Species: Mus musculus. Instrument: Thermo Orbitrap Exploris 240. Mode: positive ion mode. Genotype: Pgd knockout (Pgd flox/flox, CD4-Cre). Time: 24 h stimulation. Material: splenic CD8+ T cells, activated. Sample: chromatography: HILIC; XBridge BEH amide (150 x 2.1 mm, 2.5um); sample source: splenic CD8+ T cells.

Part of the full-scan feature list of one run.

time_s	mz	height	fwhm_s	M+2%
256	181.037	8.9e4	10	-
256	714.029	6.9e4	95	-
256	148.042	5.6e4	17	-
256	144.102	4.7e4	23	-
256	195.129	4.2e4	32	-
256	266.105	4.1e4	34	-
256	195.128	3.9e4	12	-
256	555.055	3.8e4	7	-
256	341.008	3.6e4	26	-
256	364.142	3.5e4	34	-
256	128.070	3.4e4	30	-
257	703.575	5.4e5	13	9
257	133.086	3.7e5	33	-
257	496.340	3.4e5	24	-
257	524.371	2.0e5	33	-
257	720.019	1.4e5	86	-
257	126.066	9.4e4	8	-
257	701.559	7.1e4	12	-
257	337.142	5.2e4	40	-
257	195.117	4.7e4	19	-
257	312.362	3.7e4	33	-
257	290.002	3.3e4	27	-
258	173.078	1.6e5	32	-
258	168.123	1.5e5	33	-
258	162.066	7.0e4	11	-
258	189.066	5.2e4	8	-
258	346.131	3.7e4	35	-
258	168.065	3.2e4	30	-
260	353.116	3.1e5	31	-
260	297.133	3.0e5	7	-
260	337.126	1.7e5	7	-
260	152.100	9.9e4	35	-
260	290.123	7.7e4	45	-
260	226.122	6.6e4	56	-
260	360.202	4.9e4	8	-
260	227.175	3.7e4	11	-
261	242.284	2.3e5	31	-
261	296.135	1.0e5	11	-
261	208.154	6.9e4	17	-
261	124.087	4.8e4	47	-
262	360.362	9.6e4	90	-
263	183.996	8.1e4	34	-
263	257.178	7.8e4	29	-
263	305.157	7.8e4	31	-
263	181.999	7.8e4	34	-
264	375.098	3.5e4	18	-
266	718.022	1.7e5	95	-
266	122.081	9.4e4	39	-
266	724.013	3.5e4	48	-
267	139.123	6.6e5	10	-
267	214.253	3.2e4	29	-
268	152.071	4.8e5	20	-
268	327.201	1.2e5	29	-
268	157.083	6.8e4	35	-
268	420.331	3.9e4	72	-
269	716.025	1.3e5	92	-
269	220.108	3.5e4	18	-
269	807.637	3.4e4	15	-
271	210.196	5.2e5	8	-
271	185.165	3.1e5	9	-
271	183.149	2.6e5	8	-
271	196.181	2.5e5	6	-
271	125.107	2.4e5	8	-
271	182.165	2.3e5	8	-
271	143.118	1.6e5	6	-
271	240.180	1.5e5	15	-
271	284.206	1.0e5	13	-
271	167.154	9.8e4	6	-
271	153.138	7.6e4	8	-
271	159.149	7.0e4	14	-
271	184.180	6.8e4	27	-
271	201.160	6.4e4	14	-
271	741.098	6.1e4	20	-
271	743.095	5.9e4	15	-
271	739.101	5.6e4	15	-
271	155.118	5.6e4	8	-
271	141.102	4.2e4	10	-
271	168.149	3.9e4	13	-
271	239.141	3.9e4	33	-
271	141.138	3.8e4	6	-
271	745.092	3.7e4	14	-
271	127.123	3.6e4	8	-
271	733.996	3.4e4	99	-
272	388.254	6.8e5	18	2
272	328.232	3.3e4	21	-
274	811.668	7.5e4	45	-
274	202.173	3.7e4	11	-
276	250.093	8.4e4	19	-
278	432.280	3.8e5	19	-
278	227.657	3.6e4	38	-
285	202.078	5.9e5	22	-
285	144.982	4.3e5	18	-
285	272.185	6.8e4	24	-
287	211.107	2.5e5	26	-
287	476.306	1.9e5	22	-
288	178.159	7.1e5	25	-
288	127.050	8.3e4	29	-
292	202.174	4.1e4	25	-
294	267.145	3.1e5	41	-
295	520.332	1.1e5	20	-
297	188.128	4.5e5	25	-
298	243.097	3.6e4	31	-
301	202.078	6.0e5	7	-
301	144.982	4.4e5	12	-
304	564.359	6.2e4	20	-
306	711.053	4.8e4	12	-
307	144.982	4.3e5	31	-
307	713.049	6.0e4	15	-
313	139.123	4.0e5	7	-
316	608.385	3.3e4	25	-
322	711.053	4.8e4	8	-
324	715.047	5.9e4	11	-
325	170.076	5.5e4	19	-
325	713.034	4.6e4	21	-
326	136.112	4.8e5	32	-
329	170.086	4.6e4	54	-
332	170.077	5.5e4	19	-
336	711.049	6.0e4	14	-
338	703.576	5.0e5	36	11
338	130.159	3.2e5	17	-
338	121.072	3.6e4	30	-
341	242.284	7.2e4	58	-
342	701.560	1.3e5	31	-
343	136.112	4.7e5	13	-
343	137.046	5.0e4	44	-
344	251.077	9.8e4	46	-
348	134.060	3.8e4	60	-
349	177.044	6.7e5	28	-
349	179.041	6.6e5	29	-
349	170.084	1.0e5	11	-
349	713.034	6.6e4	19	-
349	170.077	4.4e4	29	-
349	170.087	3.3e4	8	-
351	130.159	5.5e5	13	-
353	170.076	4.8e4	30	-
360	153.138	3.8e4	5	-
363	208.154	6.9e4	43	-
363	675.545	3.7e4	31	-
366	130.159	6.6e5	22	-
371	717.044	5.7e4	22	-
373	181.108	4.1e4	41	-
378	139.098	3.8e4	38	-
379	709.058	5.2e4	12	-
383	181.038	3.3e5	46	-
388	130.159	6.6e5	27	-
388	136.112	5.2e5	38	-
388	144.982	2.8e5	24	-
390	139.123	4.3e5	19	-
390	713.108	5.1e4	77	-
392	715.035	5.9e4	13	-
395	711.111	4.1e4	49	-
399	147.091	3.9e4	171	-
400	181.038	4.6e5	16	-
401	175.086	7.3e4	20	-
401	186.185	5.8e4	19	-
401	170.154	4.8e4	21	-
405	123.092	1.1e5	32	-
405	717.043	7.4e4	16	-
405	225.034	5.6e4	16	-
406	711.038	8.9e4	50	-
406	715.031	8.8e4	22	-
406	810.601	4.9e4	7	-
406	711.109	4.7e4	10	-
406	782.570	4.5e4	7	-
406	260.071	4.1e4	16	-
407	194.081	5.9e5	15	-
407	760.585	9.0e4	7	15
407	198.148	3.4e4	24	-
408	189.058	4.7e5	14	3
408	224.095	6.9e4	13	-
408	191.073	5.4e4	14	-
408	734.571	3.5e4	6	-
409	218.092	1.2e5	9	-
409	165.021	9.0e4	13	-
409	309.126	6.5e4	6	-
410	480.345	1.9e5	5	-
410	703.576	9.6e4	5	-
410	836.545	4.7e4	9	-
410	812.545	3.4e4	8	-
410	378.194	3.3e4	5	-
411	482.325	6.7e5	4	-
411	450.322	6.3e5	3	-
411	510.356	5.6e5	4	-
411	312.362	5.0e5	3	-
411	454.293	4.9e5	4	-
411	307.111	4.6e5	4	-
411	544.340	3.7e5	4	-
411	494.325	3.3e5	4	-
411	162.058	2.9e5	8	-
411	343.295	2.8e5	3	-
411	482.361	2.7e5	3	-
411	467.348	2.0e5	3	-
411	686.232	1.7e5	5	-
411	550.387	1.7e5	4	-
411	546.356	1.7e5	4	-
411	480.309	1.6e5	3	-
411	502.293	1.6e5	4	-
411	570.356	1.5e5	4	-
411	572.372	1.4e5	4	-
411	438.298	1.1e5	4	-
